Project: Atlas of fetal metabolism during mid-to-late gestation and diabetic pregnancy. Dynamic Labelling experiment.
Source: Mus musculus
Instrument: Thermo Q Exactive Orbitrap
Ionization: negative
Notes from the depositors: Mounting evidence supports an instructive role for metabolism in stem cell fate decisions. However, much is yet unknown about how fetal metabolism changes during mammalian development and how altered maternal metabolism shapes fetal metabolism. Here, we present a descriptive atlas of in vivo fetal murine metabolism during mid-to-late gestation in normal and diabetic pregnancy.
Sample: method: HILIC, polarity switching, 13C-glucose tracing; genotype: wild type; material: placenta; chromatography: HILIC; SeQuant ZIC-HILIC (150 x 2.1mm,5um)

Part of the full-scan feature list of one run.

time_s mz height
433 448.123 4.6e4
433 385.088 4.2e4
433 169.086 3.9e4
433 250.144 3.2e4
433 77.968 3.1e4
437 353.095 2.4e5
437 123.998 2.3e5
437 124.015 2.1e5
437 876.090 1.9e5
437 880.149 1.6e5
437 163.999 1.5e5
437 298.023 1.2e5
437 254.033 5.4e4
440 369.093 2.6e5
440 438.148 1.8e5
440 80.964 1.7e5
440 771.061 1.5e5
440 646.047 1.3e5
440 162.956 8.2e4
440 269.212 2.8e4
443 356.975 2.9e5
443 108.011 2.3e5
443 278.998 2.2e5
443 396.017 2.0e5
443 286.977 1.2e5
443 585.123 8.7e4
443 253.056 8.5e4
443 395.079 8.0e4
443 523.027 7.7e4
443 367.051 6.9e4
443 234.991 6.2e4
443 521.128 5.7e4
443 247.031 4.4e4
443 307.066 3.6e4
446 165.018 3.1e5
446 187.071 3.0e5
446 418.000 2.6e5
446 313.134 1.6e5
446 378.071 1.0e5
446 568.154 1.0e5
